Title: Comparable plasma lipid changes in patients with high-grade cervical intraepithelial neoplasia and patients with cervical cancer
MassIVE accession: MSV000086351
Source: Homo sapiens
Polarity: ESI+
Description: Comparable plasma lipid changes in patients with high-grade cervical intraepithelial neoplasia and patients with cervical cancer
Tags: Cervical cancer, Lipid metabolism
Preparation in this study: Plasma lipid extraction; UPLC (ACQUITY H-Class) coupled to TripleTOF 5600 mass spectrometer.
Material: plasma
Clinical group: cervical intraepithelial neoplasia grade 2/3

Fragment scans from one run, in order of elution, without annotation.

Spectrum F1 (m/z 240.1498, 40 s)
85.0423	196
89.0613	196
127.0804	196
127.0867	304
133.0842	196
155.1186	196
157.0975	196
180.9777	402
195.1130	196
198.0846	304
223.1149	98
240.1469	901
240.1513	999

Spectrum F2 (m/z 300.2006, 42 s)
89.0601	75
133.0843	75
177.1097	75
282.2920	75
283.1615	462
283.1710	999
283.1758	999
283.1853	421
283.1924	229
283.2638	38
283.7467	38
300.2004	575

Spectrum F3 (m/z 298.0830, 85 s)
59.0610	281
248.2407	577
256.9598	999
256.9666	436
266.2535	859
266.2581	859
282.0450	577

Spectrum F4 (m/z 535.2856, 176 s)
84.0806	51
104.1113	51
458.9580	51
475.2114	51
476.2530	51
479.2641	51
535.2813	999

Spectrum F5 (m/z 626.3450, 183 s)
544.3149	84
544.3281	257
544.3347	346
544.3445	299
544.3545	131
566.3218	131
626.3370	784
626.3476	999

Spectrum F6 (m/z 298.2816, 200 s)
84.0783	82
97.1049	82
135.1149	82
239.1391	82
248.2457	126
256.9559	126
256.9695	208
266.2403	82
266.2495	126
266.2564	126
266.2610	249
282.0528	41
298.2799	999
298.2848	501

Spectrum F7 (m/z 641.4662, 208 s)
59.0597	85
59.0662	85
583.3613	85
583.3989	259
583.4125	349
583.4261	302
641.4597	999
641.4704	693

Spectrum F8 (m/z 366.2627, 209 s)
88.1105	476
88.1131	999
88.1171	476
324.1970	93
355.2702	47
366.2592	621
366.2647	621

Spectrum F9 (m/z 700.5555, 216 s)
121.9799	64
155.0779	64
638.8240	129
700.5518	999
700.5593	999

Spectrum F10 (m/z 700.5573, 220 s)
133.0905	35
683.5217	70
683.5624	70
700.5482	999
700.5556	925
700.5668	918

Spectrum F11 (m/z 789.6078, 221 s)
133.0908	34
727.8019	69
789.6014	999
789.6094	717

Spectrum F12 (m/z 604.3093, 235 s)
184.0720	49
546.3382	98
546.3514	152
546.3844	98
604.3044	602
604.3113	999
604.3182	548

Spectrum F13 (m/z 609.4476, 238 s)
551.3728	999
551.3861	999
551.3961	999

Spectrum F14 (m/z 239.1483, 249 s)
84.0821	38
89.0626	97
133.0842	78
169.1019	59
177.1153	38
195.1248	38
197.0915	38
198.0169	19
199.0422	19
221.0998	19
221.1481	19
239.1452	999
239.1517	541

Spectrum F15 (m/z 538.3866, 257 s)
281.0464	108
283.0396	70
521.1459	108
538.3808	999
538.3906	581

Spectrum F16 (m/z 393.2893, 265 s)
59.0606	327
71.0858	327
149.0187	508
149.0273	508
150.0207	999
150.0276	999
151.0261	835
168.0358	327
280.1591	508

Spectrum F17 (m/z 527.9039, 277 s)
519.3770	120
519.3866	149
519.4027	240
519.8697	59
527.8994	999
527.9091	606

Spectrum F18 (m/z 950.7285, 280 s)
414.2982	74
663.8043	74
865.8250	74
867.1475	74
867.2349	74
884.9160	74
947.7305	155
950.7297	999

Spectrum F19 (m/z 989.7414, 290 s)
449.3080	40
483.5077	40
559.9312	40
761.7488	40
807.8236	40
823.8893	40
857.9349	40
865.6746	40
881.7784	40
882.8569	40
883.8900	40
899.0597	40
900.9459	40
904.6689	40
904.6945	80
906.5270	40
924.0266	40
989.7279	586
989.7457	999

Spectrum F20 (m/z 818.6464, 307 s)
460.8814	44
574.6971	44
727.4073	44
737.0993	44
756.6874	44
756.7535	44
757.0566	44
759.1107	44
767.1040	44
818.6414	999
818.6495	733

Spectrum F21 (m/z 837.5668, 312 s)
365.4372	51
447.2439	51
556.8998	51
715.8058	51
733.7668	51
734.1113	51
736.7014	51
764.2705	51
770.6466	51
775.8130	51
776.1948	51
776.3050	51
777.2462	51
785.4054	51
837.5645	999
837.5768	692

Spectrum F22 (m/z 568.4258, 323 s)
64.9866	81
476.3577	252
551.4582	162
568.4183	999
568.4251	747

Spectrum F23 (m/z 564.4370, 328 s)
104.1072	38
476.9014	38
564.4313	999
564.4413	759

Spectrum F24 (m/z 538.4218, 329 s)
505.0926	103
505.1148	160
521.1296	160
521.1457	211
538.4200	896
538.4265	999

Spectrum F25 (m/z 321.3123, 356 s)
59.0718	51
244.1642	103
262.9789	103
303.2982	160
321.3088	999
321.3164	525

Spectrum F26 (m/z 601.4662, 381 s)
133.0874	70
601.4596	999
601.4700	647

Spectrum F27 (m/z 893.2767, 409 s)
59.0621	51
849.0499	51
849.1487	51
893.2755	999
893.2881	525

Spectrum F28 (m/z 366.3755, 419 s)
59.0607	80
88.1089	359
88.1116	999
88.1143	675
88.9651	42
349.2925	76
349.3453	76
366.3724	663
366.3778	625

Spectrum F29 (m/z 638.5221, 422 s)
638.2853	170
638.3067	298
638.4281	170
638.4459	213
638.4566	468
638.4637	383
638.4745	999
638.4923	340
638.5031	425
638.5173	574
638.5245	872
638.5388	786
638.5530	425
638.9101	128
638.9565	128

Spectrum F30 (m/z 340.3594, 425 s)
59.0630	85
280.1571	42
280.2422	42
282.9427	42
298.1329	42
298.1793	85
323.0657	42
340.3593	999
340.3645	523
